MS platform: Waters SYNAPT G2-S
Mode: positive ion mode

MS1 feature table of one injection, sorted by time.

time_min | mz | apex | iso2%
4.60 | 690.843 | 1.8e3 | 39
4.60 | 529.870 | 9.9e2 | -
4.60 | 284.331 | 9.5e2 | -
4.62 | 361.365 | 1.0e3 | -
4.62 | 348.929 | 1.0e3 | -
4.62 | 511.899 | 7.5e2 | -
4.62 | 294.181 | 5.0e2 | -
4.62 | 144.138 | 4.8e2 | -
4.62 | 153.041 | 4.4e2 | -
4.64 | 188.128 | 1.8e3 | -
4.64 | 325.138 | 1.1e3 | -
4.64 | 205.998 | 7.6e2 | -
4.64 | 270.085 | 5.7e2 | -
4.64 | 652.883 | 4.8e2 | -
4.64 | 674.868 | 4.5e2 | -
4.64 | 636.904 | 4.5e2 | -
4.66 | 227.042 | 1.5e3 | -
4.66 | 130.050 | 9.8e2 | -
4.66 | 701.986 | 9.1e2 | -
4.66 | 489.916 | 7.5e2 | -
4.66 | 288.992 | 6.5e2 | -
4.66 | 163.969 | 6.2e2 | -
4.66 | 293.063 | 6.1e2 | -
4.66 | 739.945 | 5.4e2 | -
4.66 | 323.037 | 4.7e2 | -
4.66 | 500.248 | 4.0e2 | -
4.67 | 827.004 | 9.6e2 | 47
4.67 | 326.946 | 9.6e2 | -
4.67 | 239.138 | 8.7e2 | -
4.67 | 139.050 | 4.2e2 | -
4.69 | 539.019 | 2.1e3 | 32
4.69 | 163.977 | 1.6e3 | -
4.69 | 288.989 | 1.3e3 | -
4.69 | 789.049 | 1.2e3 | 45
4.69 | 451.961 | 1.0e3 | -
4.69 | 255.074 | 7.8e2 | -
4.69 | 848.987 | 6.1e2 | -
4.69 | 576.976 | 5.9e2 | 61
4.69 | 811.023 | 5.4e2 | -
4.69 | 626.078 | 5.0e2 | -
4.69 | 145.104 | 4.6e2 | -
4.69 | 398.027 | 4.5e2 | -
4.69 | 188.091 | 4.2e2 | -
4.69 | 123.044 | 4.1e2 | -
4.69 | 664.032 | 4.0e2 | -
4.69 | 242.157 | 4.0e2 | -
4.71 | 285.155 | 1.1e3 | -
4.71 | 376.050 | 1.0e3 | -
4.71 | 251.035 | 9.6e2 | -
4.71 | 501.064 | 9.3e2 | -
4.71 | 124.087 | 8.1e2 | -
4.71 | 245.149 | 7.3e2 | -
4.71 | 230.155 | 7.2e2 | -
4.71 | 773.069 | 7.2e2 | -
4.71 | 273.005 | 6.8e2 | -
4.71 | 165.054 | 6.0e2 | -
4.71 | 340.102 | 5.3e2 | -
4.71 | 253.129 | 5.1e2 | -
4.71 | 125.071 | 4.5e2 | -
4.71 | 444.161 | 4.5e2 | -
4.71 | 255.101 | 4.3e2 | -
4.71 | 514.532 | 4.3e2 | -
4.71 | 211.068 | 4.1e2 | -
4.71 | 142.097 | 4.0e2 | -
4.72 | 206.102 | 1.4e3 | -
4.72 | 157.097 | 7.9e2 | -
4.72 | 189.018 | 6.1e2 | -
4.72 | 337.089 | 6.1e2 | -
4.72 | 473.931 | 5.7e2 | -
4.72 | 398.019 | 4.8e2 | -
4.72 | 212.103 | 4.3e2 | -
4.72 | 164.070 | 4.3e2 | -
4.74 | 485.045 | 1.2e3 | -
4.74 | 143.081 | 5.9e2 | -
4.74 | 240.268 | 5.6e2 | -
4.74 | 279.092 | 4.2e2 | -
4.76 | 138.055 | 7.0e2 | -
4.76 | 447.091 | 6.2e2 | -
4.76 | 158.117 | 4.6e2 | -
4.76 | 213.122 | 4.4e2 | -
4.78 | 213.098 | 2.2e3 | -
4.78 | 609.301 | 2.2e3 | -
4.78 | 104.070 | 1.1e3 | -
4.78 | 148.096 | 8.6e2 | -
4.78 | 127.038 | 5.3e2 | -
4.79 | 204.134 | 1.6e3 | -
4.79 | 124.024 | 1.4e3 | -
4.79 | 311.160 | 1.4e3 | -
4.79 | 141.066 | 8.9e2 | -
4.79 | 166.072 | 8.8e2 | -
4.79 | 123.055 | 7.8e2 | -
4.79 | 337.251 | 5.6e2 | -
4.81 | 241.118 | 1.5e3 | -
4.81 | 267.110 | 1.1e3 | -
4.81 | 212.078 | 9.9e2 | -
4.81 | 136.075 | 5.7e2 | -
4.81 | 320.206 | 4.1e2 | -
4.83 | 251.136 | 1.5e3 | -
4.83 | 196.105 | 1.4e3 | -
4.83 | 316.981 | 1.4e3 | -
4.83 | 262.982 | 1.2e3 | -
4.83 | 203.052 | 9.4e2 | -
4.83 | 136.940 | 6.9e2 | -
4.83 | 166.084 | 6.7e2 | -
4.84 | 344.984 | 2.1e3 | -
4.84 | 226.045 | 1.9e3 | -
4.84 | 595.971 | 1.8e3 | -
4.84 | 593.326 | 1.8e3 | -
4.84 | 120.966 | 1.7e3 | -
4.84 | 246.095 | 1.1e3 | -
4.84 | 685.964 | 9.4e2 | -
4.84 | 767.966 | 9.1e2 | -
4.84 | 739.019 | 7.2e2 | -
4.84 | 657.018 | 6.6e2 | -
4.84 | 532.979 | 5.6e2 | -
4.84 | 411.008 | 5.4e2 | -
4.84 | 754.995 | 5.3e2 | -
4.84 | 821.026 | 4.7e2 | -
4.84 | 840.938 | 4.3e2 | -
4.87 | 677.974 | 1.7e3 | -
4.87 | 800.979 | 1.2e3 | -
4.87 | 736.968 | 5.5e2 | -
4.87 | 582.994 | 4.3e2 | -
4.87 | 695.989 | 4.3e2 | -
4.89 | 720.013 | 1.8e3 | -
4.89 | 844.519 | 8.1e2 | -
4.89 | 760.479 | 5.4e2 | -
4.89 | 801.486 | 5.3e2 | -
4.89 | 669.468 | 4.8e2 | -
4.91 | 793.510 | 2.0e3 | -
4.91 | 835.013 | 1.9e3 | -
4.91 | 752.508 | 1.3e3 | -
4.91 | 398.983 | 1.3e3 | -
4.91 | 809.000 | 1.1e3 | -
4.91 | 726.995 | 8.8e2 | -
4.91 | 160.034 | 7.4e2 | -
4.91 | 480.986 | 6.4e2 | -
4.91 | 324.039 | 5.7e2 | -
4.91 | 628.471 | 5.2e2 | -
4.91 | 664.995 | 5.0e2 | -
4.92 | 761.516 | 1.6e3 | -
4.92 | 450.169 | 7.6e2 | -
4.92 | 746.998 | 6.1e2 | -
4.94 | 759.977 | 1.2e3 | -
4.94 | 841.981 | 1.0e3 | -
4.94 | 818.973 | 7.1e2 | -
4.94 | 720.514 | 7.0e2 | -
4.94 | 428.186 | 5.7e2 | -
4.94 | 789.984 | 5.2e2 | -
4.94 | 500.988 | 5.1e2 | -
4.94 | 697.313 | 5.0e2 | -
4.94 | 828.994 | 4.6e2 | -
4.94 | 675.330 | 4.6e2 | -
4.94 | 621.967 | 4.2e2 | -
4.96 | 813.996 | 1.4e3 | -
4.96 | 830.987 | 9.8e2 | -
4.96 | 195.023 | 8.8e2 | -
4.96 | 818.963 | 8.3e2 | -
4.96 | 596.474 | 7.4e2 | -
4.96 | 773.495 | 7.4e2 | -
4.96 | 605.039 | 6.7e2 | -
4.96 | 594.330 | 6.1e2 | -
4.96 | 615.308 | 5.9e2 | -
4.96 | 678.475 | 5.1e2 | -
4.96 | 732.493 | 4.9e2 | -
4.98 | 636.972 | 1.8e3 | -
4.98 | 772.993 | 1.7e3 | -
4.98 | 718.975 | 1.6e3 | -
4.98 | 731.991 | 1.3e3 | -
4.98 | 690.991 | 1.1e3 | -
4.98 | 185.029 | 8.6e2 | -
4.98 | 649.989 | 7.9e2 | -
4.98 | 299.071 | 6.8e2 | -
4.98 | 637.473 | 6.7e2 | -
4.98 | 801.478 | 5.8e2 | -
4.98 | 789.994 | 5.3e2 | -
4.98 | 567.988 | 5.3e2 | -
4.98 | 554.967 | 5.1e2 | -
4.98 | 719.478 | 4.5e2 | -
4.99 | 602.038 | 1.7e3 | -
4.99 | 374.961 | 1.4e3 | -
4.99 | 456.963 | 1.4e3 | -
4.99 | 356.030 | 1.3e3 | -
4.99 | 274.026 | 1.3e3 | -
4.99 | 520.034 | 1.2e3 | -
4.99 | 666.029 | 9.6e2 | -
4.99 | 830.033 | 9.6e2 | -
4.99 | 502.024 | 9.3e2 | -
4.99 | 766.045 | 9.2e2 | -
4.99 | 366.974 | 9.0e2 | -
4.99 | 349.036 | 5.9e2 | -
4.99 | 513.042 | 5.6e2 | -
4.99 | 590.991 | 5.5e2 | -
4.99 | 595.045 | 5.4e2 | -
4.99 | 688.012 | 5.4e2 | -
4.99 | 524.005 | 5.3e2 | -
4.99 | 654.960 | 5.2e2 | -
4.99 | 286.971 | 4.8e2 | -
5.01 | 174.013 | 1.6e3 | -
5.01 | 338.019 | 1.6e3 | -
